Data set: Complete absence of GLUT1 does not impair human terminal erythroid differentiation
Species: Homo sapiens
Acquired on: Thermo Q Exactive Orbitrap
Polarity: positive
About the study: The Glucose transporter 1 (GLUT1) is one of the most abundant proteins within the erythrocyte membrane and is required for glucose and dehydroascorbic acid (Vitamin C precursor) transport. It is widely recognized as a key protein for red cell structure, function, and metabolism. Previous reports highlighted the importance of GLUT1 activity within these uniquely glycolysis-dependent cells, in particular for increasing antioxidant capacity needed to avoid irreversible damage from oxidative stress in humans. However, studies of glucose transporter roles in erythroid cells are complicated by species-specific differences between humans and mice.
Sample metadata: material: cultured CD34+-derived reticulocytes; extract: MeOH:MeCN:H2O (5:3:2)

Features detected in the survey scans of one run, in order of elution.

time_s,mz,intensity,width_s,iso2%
25,91.0573,8.4e3,9,-
25,139.0501,8.3e3,9,-
25,155.0812,8.0e3,5,-
25,198.0006,9.4e3,9,-
25,704.2100,9.1e3,11,-
25,146.0810,8.2e3,5,-
26,313.2731,1.1e4,5,-
26,197.1533,8.2e3,8,-
26,254.0833,9.2e3,7,-
27,79.5202,1.1e4,5,-
27,78.5010,1.2e4,4,-
27,213.1482,9.1e3,8,-
27,103.0394,7.3e3,5,-
28,201.9718,1.1e4,6,-
28,239.2365,1.0e4,26,-
28,184.0577,9.0e3,9,-
28,113.0349,7.7e3,9,-
29,71.5303,1.0e4,8,-
29,173.1171,7.6e3,3,-
29,201.0080,1.0e4,17,-
29,129.9539,8.3e3,4,-
30,115.9643,1.5e5,2,-
30,173.0779,9.6e3,13,-
30,95.0609,8.5e3,3,-
30,172.1694,7.9e3,4,-
30,87.5063,2.7e4,14,-
31,217.0657,1.1e4,4,-
31,88.1127,9.9e3,12,-
31,267.1424,2.2e4,2,-
32,293.1184,1.3e5,3,-
32,329.0951,4.8e4,2,-
32,331.0922,2.9e4,2,-
32,269.2834,1.1e4,26,-
32,115.9643,1.7e5,1,-
32,303.1472,1.4e5,2,-
32,256.1339,4.4e4,2,-
32,77.0018,2.8e4,4,-
32,302.1392,2.4e4,1,-
32,205.2232,2.1e4,2,-
32,110.5221,2.0e4,16,-
32,102.6172,1.1e5,3,-
32,186.1961,9.6e4,3,-
32,88.5097,7.1e4,4,-
32,90.0090,6.6e4,4,-
32,236.0608,4.5e4,2,-
32,300.6447,2.8e4,2,-
32,89.0089,1.7e4,4,-
33,74.0317,1.2e5,2,-
33,246.0894,9.3e4,2,-
33,81.5212,6.5e4,4,-
33,90.0075,2.6e4,4,-
33,200.7658,2.4e4,2,-
33,231.2176,2.2e4,3,-
33,65.0738,1.6e5,3,-
33,141.1384,1.4e5,5,-
33,75.0924,1.3e5,5,-
33,71.5754,1.2e5,3,-
33,205.4376,1.0e5,2,-
33,78.0815,9.0e4,3,-
33,199.6107,5.6e4,2,-
33,204.1109,5.2e4,1,-
33,261.1686,4.9e4,1,-
33,80.0886,3.2e4,3,-
33,102.6141,1.9e4,2,-
33,214.1397,2.6e5,2,-
33,271.1972,1.8e5,2,-
33,307.6525,1.6e5,3,-
33,246.2364,9.3e4,4,-
33,88.5038,8.1e4,2,-
33,98.9618,7.0e4,2,-
33,140.9955,6.6e4,2,-
33,295.1186,6.1e4,2,-
33,80.0350,4.5e4,2,-
33,263.6487,3.5e4,1,-
33,92.5040,3.5e4,1,-
33,165.1126,3.4e4,2,-
33,308.1332,3.1e4,2,-
33,113.1093,3.1e4,3,-
33,306.1441,3.0e4,1,-
33,114.6074,2.9e4,2,-
33,77.0737,2.4e4,2,-
33,88.9909,2.4e4,1,-
33,100.5919,2.3e4,2,-
34,100.0116,2.8e5,2,-
34,152.0358,2.7e5,2,-
34,123.0791,2.1e5,2,-
34,91.5052,1.9e5,2,-
34,243.6494,1.7e5,3,-
34,95.0443,1.7e5,2,-
34,139.9877,1.7e5,2,-
34,229.0986,1.7e5,2,-
34,172.1805,1.6e5,3,-
34,185.9832,1.4e5,2,-
34,70.0659,1.4e5,5,-
34,142.0348,1.4e5,2,-
34,188.1153,1.4e5,2,-
34,255.9384,1.3e5,2,-
34,89.1079,1.2e5,4,-
34,86.0970,1.1e5,3,-
34,218.9833,1.1e5,2,-
